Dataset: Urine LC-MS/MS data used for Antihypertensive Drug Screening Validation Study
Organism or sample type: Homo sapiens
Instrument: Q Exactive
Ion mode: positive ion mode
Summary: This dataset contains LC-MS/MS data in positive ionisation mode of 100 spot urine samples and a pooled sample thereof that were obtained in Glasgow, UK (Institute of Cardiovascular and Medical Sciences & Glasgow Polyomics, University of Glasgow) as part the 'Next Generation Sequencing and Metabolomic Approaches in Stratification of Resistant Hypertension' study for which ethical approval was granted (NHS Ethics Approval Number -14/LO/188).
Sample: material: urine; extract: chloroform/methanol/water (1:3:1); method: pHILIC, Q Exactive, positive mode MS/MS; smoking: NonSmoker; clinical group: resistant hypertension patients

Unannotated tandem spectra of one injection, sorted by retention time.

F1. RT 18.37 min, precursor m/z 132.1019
> 132.1013:100
> 114.0911:35
> 88.0753:13
> 90.0547:10
> 58.0651:9
> 70.0649:8
> 86.0960:8
> 86.0596:7
> 104.0087:6
> 99.9265:6

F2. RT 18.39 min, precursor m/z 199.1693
> 69.0700:100
> 111.1164:67
> 55.0544:16
> 53.0028:9
> 83.0851:4

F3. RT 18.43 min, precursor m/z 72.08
> 72.0810:100
> 55.0547:31
> 57.0578:15
> 56.0498:2

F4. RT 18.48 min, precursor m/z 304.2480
> 111.1164:100
> 69.0700:74
> 199.1687:13
> 55.0547:11
> 53.0023:4

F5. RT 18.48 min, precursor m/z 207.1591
> 89.0596:100
> 57.0702:33
> 133.0859:22
> 55.0547:18
> 101.0964:17
> 151.0959:9
> 83.0851:6
> 107.0699:5

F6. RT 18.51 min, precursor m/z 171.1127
> 125.1077:100
> 171.1132:77
> 72.0446:27
> 111.0919:12
> 89.0707:10
> 55.0543:10
> 84.0809:8
> 108.0804:5
> 57.0573:5

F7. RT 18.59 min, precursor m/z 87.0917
> 70.0649:100
> 87.0919:16
> 53.0389:16
> 74.0963:11
> 58.0655:7

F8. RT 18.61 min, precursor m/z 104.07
> 58.0656:100
> 60.0810:84
> 104.0701:16
> 87.0634:11

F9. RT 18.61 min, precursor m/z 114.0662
> 114.0657:100
> 86.0711:10
> 86.0597:2
> 88.1146:1

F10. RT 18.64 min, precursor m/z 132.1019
> 132.1024:100
> 114.0911:42
> 71.0492:25
> 72.9307:6
> 98.0040:6

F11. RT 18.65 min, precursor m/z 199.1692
> 69.0699:100
> 111.1163:74
> 55.0547:17
> 53.0028:9

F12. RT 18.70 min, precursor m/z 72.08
> 72.0810:100
> 55.0547:30
> 57.0574:15

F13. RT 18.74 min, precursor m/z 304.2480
> 111.1164:100
> 69.0700:79
> 199.1683:12
> 55.0544:12
> 53.0024:5

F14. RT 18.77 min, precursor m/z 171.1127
> 125.1078:100
> 171.1134:88
> 72.0446:26
> 111.0920:13
> 89.0707:12
> 108.0805:11
> 57.0574:8
> 55.0543:8
> 154.0849:5

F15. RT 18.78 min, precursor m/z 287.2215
> 111.1164:100
> 69.0700:91
> 55.0543:19

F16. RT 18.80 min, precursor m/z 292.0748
> 292.0735:100
> 65.0388:63
> 198.0220:41
> 134.0596:29
> 226.0980:29
> 184.0872:29
> 67.0414:26
> 94.0528:14
> 108.0443:13
> 95.0601:10

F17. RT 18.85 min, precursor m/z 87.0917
> 70.0651:100
> 87.0919:14
> 53.0390:13
> 58.0651:7

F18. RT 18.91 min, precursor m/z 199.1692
> 69.0700:100
> 111.1164:59
> 55.0544:16
> 53.0027:8

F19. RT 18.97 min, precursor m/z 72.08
> 72.0811:100
> 55.0544:32
> 57.0574:17
> 56.0498:2

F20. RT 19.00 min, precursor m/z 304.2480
> 111.1164:100
> 69.0701:63
> 199.1683:12
> 55.0544:10
> 53.0024:5

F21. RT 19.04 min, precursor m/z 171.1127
> 125.1076:100
> 171.1133:74
> 72.0446:27
> 89.0708:16
> 57.0574:11
> 111.0920:11
> 84.0810:11
> 108.0805:10
> 55.0543:9

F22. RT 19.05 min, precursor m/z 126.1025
> 109.0763:100
> 126.1023:18
> 68.0497:13

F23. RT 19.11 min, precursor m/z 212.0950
> 212.0959:100
> 58.0653:15
> 123.0109:13
> 72.0806:13
> 90.0914:8
> 168.0681:5
> 88.0754:3
> 59.0495:3
> 53.0023:2
> 70.0649:2

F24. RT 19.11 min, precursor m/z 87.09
> 70.0651:100
> 87.0921:12
> 53.0391:11
> 58.0651:9

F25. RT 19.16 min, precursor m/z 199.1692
> 69.0700:100
> 111.1163:79
> 55.0547:14
> 53.0024:10

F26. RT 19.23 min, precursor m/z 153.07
> 126.0555:100
> 92.0489:50
> 110.0598:48
> 96.0443:36
> 80.0498:35
> 96.0229:25

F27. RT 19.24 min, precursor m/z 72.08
> 72.0805:100
> 55.0544:29
> 57.0574:19
> 56.0498:1

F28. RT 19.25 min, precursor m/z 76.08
> 58.0656:100
> 59.0731:35

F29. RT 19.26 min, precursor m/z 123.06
> 80.0492:100
> 96.0443:27
> 118.0349:23
> 100.0242:20

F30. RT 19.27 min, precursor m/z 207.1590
> 89.0597:100
> 57.0701:22
> 101.0965:20
> 133.0860:11
> 55.0543:9
> 151.0960:8
> 113.0579:4
> 73.0644:4
> 130.8501:4
> 106.9796:4

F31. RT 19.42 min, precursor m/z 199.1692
> 69.0701:100
> 111.1164:71
> 55.0544:15
> 53.0024:10
> 83.0851:6

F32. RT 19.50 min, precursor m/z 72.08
> 72.0810:100
> 55.0547:32
> 57.0574:18
> 56.0498:2

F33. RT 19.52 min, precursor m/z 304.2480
> 111.1164:100
> 69.0700:70
> 55.0544:12
> 199.1682:10
> 53.0024:5

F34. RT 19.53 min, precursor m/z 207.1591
> 89.0596:100
> 57.0700:30
> 101.0964:21
> 133.0858:19
> 151.0959:18
> 55.0543:9
> 143.0310:6
> 105.0702:4

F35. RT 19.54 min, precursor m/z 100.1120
> 100.1115:100
> 55.0548:38
> 72.0810:28
> 83.0858:8

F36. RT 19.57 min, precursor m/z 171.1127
> 125.1075:100
> 171.1132:79
> 72.0445:26
> 84.0810:12
> 108.0804:10
> 89.0707:9
> 55.0543:9
> 111.0919:5
> 57.0574:5

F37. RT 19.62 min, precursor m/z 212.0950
> 212.0959:100
> 58.0653:15
> 123.0108:13
> 72.0806:12
> 90.0914:8
> 168.0681:5
> 88.0755:3
> 59.0495:3
> 53.0023:2
> 70.0649:2

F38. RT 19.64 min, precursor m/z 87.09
> 70.0650:100
> 87.0919:16
> 53.0389:10
> 58.0651:6

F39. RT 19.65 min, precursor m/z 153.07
> 126.0554:100
> 110.0598:84
> 142.0770:48
> 92.0497:47
> 138.9989:44
> 65.0715:38

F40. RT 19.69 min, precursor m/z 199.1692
> 69.0700:100
> 111.1163:68
> 55.0547:16
> 53.0027:9

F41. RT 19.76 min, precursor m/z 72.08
> 72.0811:100
> 55.0548:32
> 57.0574:17

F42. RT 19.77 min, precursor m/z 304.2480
> 111.1164:100
> 69.0700:76
> 55.0544:13
> 199.1682:13
> 53.0024:6

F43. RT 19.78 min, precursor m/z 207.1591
> 89.0596:100
> 57.0702:39
> 55.0547:22
> 133.0859:13
> 151.0959:12
> 101.0964:10
> 178.8296:6
> 79.9473:5

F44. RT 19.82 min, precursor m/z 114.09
> 86.0710:100
> 114.0911:96
> 104.0822:29
> 72.0445:14
> 54.9066:6

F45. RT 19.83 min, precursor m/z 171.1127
> 125.1075:100
> 171.1132:82
> 72.0445:26
> 108.0804:11
> 84.0810:9
> 57.0574:9
> 89.0707:9
> 111.0919:9
> 55.0547:5
> 154.0867:5

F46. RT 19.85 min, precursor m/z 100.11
> 100.1115:100
> 55.0543:32
> 72.0810:27
> 83.0858:13
> 58.0349:4

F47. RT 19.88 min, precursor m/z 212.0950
> 212.0959:100
> 58.0653:17
> 123.0108:14
> 72.0806:12
> 90.0914:9
> 168.0685:4
> 88.0755:4
> 59.0495:3
> 53.0023:2
> 70.0649:1

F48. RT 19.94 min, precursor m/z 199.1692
> 69.0700:100
> 111.1165:70
> 55.0544:16
> 53.0026:8
> 83.0851:5

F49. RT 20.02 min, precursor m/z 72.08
> 72.0810:100
> 55.0547:37
> 57.0578:17
> 56.0497:2

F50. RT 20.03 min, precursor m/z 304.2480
> 111.1164:100
> 69.0700:73
> 199.1684:13
> 55.0544:12
> 53.0025:5

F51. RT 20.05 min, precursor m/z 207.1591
> 89.0596:100
> 57.0701:37
> 101.0964:18
> 55.0543:17
> 133.0858:9
> 151.0959:6
> 83.0851:5
> 136.0649:5

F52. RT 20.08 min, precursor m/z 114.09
> 86.0710:100
> 114.0911:82
> 104.0822:25
> 72.0444:13
> 86.0195:6

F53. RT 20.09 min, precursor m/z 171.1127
> 125.1074:100
> 171.1130:82
> 72.0444:28
> 89.0707:11
> 57.0573:9
> 111.0919:8
> 84.0809:8
> 83.0858:5

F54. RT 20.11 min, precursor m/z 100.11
> 100.1124:100
> 55.0547:42
> 72.0804:30
> 83.0851:23

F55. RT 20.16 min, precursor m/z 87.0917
> 70.0649:100
> 87.0918:16
> 53.0390:13
> 58.0655:7

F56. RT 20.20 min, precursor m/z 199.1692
> 69.0701:100
> 111.1164:72
> 55.0544:13
> 53.0024:8

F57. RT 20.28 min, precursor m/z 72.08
> 72.0810:100
> 55.0547:37
> 57.0574:18
> 56.0497:2

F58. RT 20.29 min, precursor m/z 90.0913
> 72.0805:100
> 90.0913:51
> 70.0649:11

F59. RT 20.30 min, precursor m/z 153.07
> 153.0664:100
> 126.0554:11
> 63.8914:8
> 110.0597:7
> 97.8661:7
> 138.1540:7

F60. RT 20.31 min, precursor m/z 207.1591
> 89.0594:100
> 57.0702:38
> 133.0858:23
> 101.0964:11
> 151.0958:8
> 55.0547:8
> 93.9931:6
> 83.9830:5

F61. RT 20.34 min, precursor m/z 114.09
> 114.0912:100
> 86.0711:93
> 104.0822:12
> 72.0444:9
> 52.9397:6

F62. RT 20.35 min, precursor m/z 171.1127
> 125.1074:100
> 171.1131:90
> 72.0444:25
> 89.0707:15
> 111.0919:14
> 108.0804:11
> 84.0809:10
> 57.0578:10
> 55.0543:6

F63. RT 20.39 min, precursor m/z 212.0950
> 212.0958:100
> 58.0653:16
> 72.0807:11
> 123.0109:10
> 90.0915:9
> 168.0674:4
> 59.0494:3
> 88.0753:2
> 53.0023:2
> 141.0210:1

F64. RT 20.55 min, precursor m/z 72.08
> 72.0810:100
> 55.0547:32
> 57.0578:18
> 56.0494:2

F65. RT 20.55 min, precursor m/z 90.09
> 72.0805:100
> 90.0913:52
> 70.0649:13

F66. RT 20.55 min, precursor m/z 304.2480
> 111.1165:100
> 69.0701:69
> 199.1684:14
> 55.0544:10
> 53.0025:5

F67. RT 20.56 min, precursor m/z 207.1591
> 89.0595:100
> 57.0701:30
> 101.0964:22
> 151.0959:10
> 55.0547:8
> 107.0699:8
> 83.0851:6
> 185.1914:6
> 182.7982:5
> 143.0310:5

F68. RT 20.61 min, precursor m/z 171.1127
> 125.1077:100
> 171.1133:80
> 72.0444:26
> 84.0810:15
> 111.0919:13
> 89.0707:11
> 55.0543:9
> 57.0574:8
> 108.0805:5

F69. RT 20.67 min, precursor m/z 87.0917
> 70.0650:100
> 87.0919:14
> 53.0390:11
> 58.0655:6

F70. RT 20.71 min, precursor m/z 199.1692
> 69.0701:100
> 111.1165:71
> 55.0545:16
> 53.0024:10

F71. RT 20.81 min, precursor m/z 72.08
> 72.0810:100
> 55.0548:30
> 57.0575:21

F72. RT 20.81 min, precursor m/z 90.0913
> 72.0806:100
> 90.0912:45
> 70.0649:12

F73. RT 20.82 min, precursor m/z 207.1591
> 89.0595:100
> 57.0700:36
> 101.0964:12
> 151.0976:11
> 133.0858:8
> 55.0547:8
> 143.0309:8
> 145.1222:7
> 105.0457:6

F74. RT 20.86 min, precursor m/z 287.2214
> 111.1163:100
> 69.0700:94
> 55.0543:16
> 53.0027:6

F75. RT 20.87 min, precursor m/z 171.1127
> 125.1075:100
> 171.1131:80
> 72.0446:21
> 108.0805:12
> 55.0547:9
> 57.0578:9
> 111.0920:9
> 89.0707:8

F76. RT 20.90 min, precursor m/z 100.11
> 100.1125:100
> 72.0810:44
> 55.0547:30
> 83.0851:10
> 58.0290:5

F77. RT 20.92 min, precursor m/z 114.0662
> 114.0657:100
> 86.0711:14
> 72.0445:1
> 74.9445:1
> 104.0822:1

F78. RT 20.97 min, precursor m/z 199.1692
> 69.0700:100
> 111.1163:64
> 55.0544:16
> 53.0024:10

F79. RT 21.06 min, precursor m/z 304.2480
> 111.1164:100
> 69.0700:82
> 55.0544:13
> 199.1682:13
> 53.0027:6

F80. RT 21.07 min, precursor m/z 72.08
> 72.0810:100
> 55.0547:33
> 57.0575:22
> 53.0389:2

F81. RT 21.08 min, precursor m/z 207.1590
> 89.0597:100
> 57.0700:34
> 133.0858:21
> 101.0964:12
> 107.0698:11
> 55.0547:10
> 151.0959:10
> 85.9235:5
> 54.0357:4

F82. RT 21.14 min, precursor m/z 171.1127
> 125.1076:100
> 171.1131:71
> 72.0445:17
> 57.0574:11
> 111.0920:10
> 89.0707:10
> 108.0805:9
> 84.0810:4

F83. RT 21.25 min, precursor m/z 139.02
> 56.9652:100
> 94.0649:6

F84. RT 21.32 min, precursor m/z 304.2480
> 111.1163:100
> 69.0700:82
> 55.0547:14
> 199.1683:11
> 53.0027:6

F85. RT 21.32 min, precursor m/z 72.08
> 72.0810:100
> 55.0547:36
> 57.0574:17

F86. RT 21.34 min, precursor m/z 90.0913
> 72.0810:100
> 90.0912:50
> 70.0649:10

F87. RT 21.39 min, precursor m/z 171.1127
> 125.1077:100
> 171.1135:97
> 72.0447:17
> 89.0707:12
> 111.0920:12
> 108.0805:11
> 57.0574:11
> 84.0802:8
> 55.0543:8

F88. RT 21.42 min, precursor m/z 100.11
> 100.1116:100
> 55.0544:48
> 72.0810:37
> 83.0851:14
> 97.0611:6

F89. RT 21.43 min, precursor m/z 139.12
> 56.9652:100
> 139.1231:21
> 94.0649:8
> 96.0720:8

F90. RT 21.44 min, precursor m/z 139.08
> 56.9652:100
> 139.0769:40
> 96.0720:7
> 94.0649:6

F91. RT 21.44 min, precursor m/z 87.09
> 70.0651:100
> 87.0919:17
> 53.0391:11
> 58.0655:5

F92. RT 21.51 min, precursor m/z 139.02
> 56.9652:100
> 94.0651:10
> 96.0719:9
> 112.0667:5
> 95.0688:5

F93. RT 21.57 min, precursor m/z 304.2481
> 111.1165:100
> 69.0701:78
> 55.0544:13
> 199.1686:12
> 53.0024:7

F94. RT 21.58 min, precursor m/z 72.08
> 72.0810:100
> 55.0548:26
> 57.0579:15
> 56.0498:2

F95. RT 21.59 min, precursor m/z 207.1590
> 137.0715:100
> 199.1687:14
> 89.0596:8
> 114.0657:7
> 138.0741:7

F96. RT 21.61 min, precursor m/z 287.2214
> 69.0700:100
> 111.1164:95
> 55.0547:15
> 53.0023:10

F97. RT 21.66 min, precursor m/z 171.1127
> 125.1076:100
> 171.1133:80
> 72.0446:19
> 108.0804:11
> 57.0574:9
> 111.0919:9
> 84.0802:8
> 89.0707:7
> 55.0543:6

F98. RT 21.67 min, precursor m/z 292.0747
> 292.0738:100
> 198.0213:71
> 65.0388:63
> 67.0419:41
> 94.0528:37
> 134.0596:31
> 108.0443:30
> 226.0980:29
> 184.0872:25
> 95.0601:24

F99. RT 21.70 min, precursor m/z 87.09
> 70.0650:100
> 87.0917:24
> 53.0389:11
> 58.0655:8

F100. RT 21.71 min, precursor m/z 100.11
> 100.1124:100
> 55.0548:34
> 72.0804:27
> 83.0858:10
> 82.0645:5
